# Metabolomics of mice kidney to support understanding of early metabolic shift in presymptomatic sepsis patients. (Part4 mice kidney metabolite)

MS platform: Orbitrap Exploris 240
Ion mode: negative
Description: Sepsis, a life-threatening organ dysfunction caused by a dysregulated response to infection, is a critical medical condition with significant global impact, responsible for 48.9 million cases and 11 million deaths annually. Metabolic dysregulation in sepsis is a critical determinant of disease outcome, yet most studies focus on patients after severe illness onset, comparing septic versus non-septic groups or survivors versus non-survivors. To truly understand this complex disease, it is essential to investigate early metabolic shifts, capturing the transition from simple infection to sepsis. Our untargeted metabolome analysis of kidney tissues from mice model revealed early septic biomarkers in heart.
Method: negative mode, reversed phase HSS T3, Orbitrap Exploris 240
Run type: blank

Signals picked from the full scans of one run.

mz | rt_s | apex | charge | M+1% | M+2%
542.822 | 478 | 8.9e4 | - | - | -
420.037 | 478 | 6.6e4 | - | - | -
236.105 | 478 | 5.8e4 | - | - | -
451.076 | 478 | 5.3e4 | - | - | -
191.932 | 478 | 4.3e4 | - | - | -
289.895 | 478 | 4.1e4 | - | - | -
617.767 | 478 | 3.4e4 | - | - | -
114.949 | 478 | 3.0e4 | - | - | -
172.894 | 478 | 2.5e4 | - | - | -
180.067 | 479 | 5.6e4 | - | - | -
309.172 | 479 | 3.3e4 | - | - | -
117.000 | 479 | 3.0e4 | - | - | -
435.206 | 479 | 7.7e4 | - | - | -
476.831 | 479 | 5.7e4 | - | - | -
119.033 | 479 | 3.4e4 | - | - | -
134.988 | 479 | 2.5e4 | - | - | -
462.878 | 480 | 1.0e5 | - | - | -
223.901 | 480 | 8.7e4 | - | - | -
688.752 | 480 | 5.8e4 | - | - | -
437.221 | 480 | 4.5e4 | - | - | -
276.874 | 480 | 4.4e4 | - | - | -
104.929 | 480 | 3.9e4 | - | - | -
744.784 | 480 | 3.2e4 | - | - | -
594.838 | 480 | 2.8e4 | - | - | -
195.139 | 481 | 9.5e4 | - | - | -
530.867 | 481 | 6.7e4 | - | - | -
212.921 | 481 | 3.8e4 | - | - | -
238.858 | 481 | 3.6e4 | - | - | -
324.908 | 481 | 3.1e4 | - | - | -
266.896 | 481 | 2.8e4 | - | - | -
187.873 | 481 | 2.4e4 | - | - | -
416.077 | 481 | 4.4e4 | - | - | -
224.909 | 481 | 3.4e4 | - | - | -
172.909 | 481 | 3.0e4 | - | - | -
766.696 | 481 | 2.8e4 | - | - | -
318.798 | 481 | 2.7e4 | - | - | -
186.853 | 481 | 2.5e4 | - | - | -
210.884 | 482 | 5.4e4 | - | - | -
257.919 | 482 | 3.9e4 | - | - | -
132.923 | 482 | 2.9e4 | - | - | -
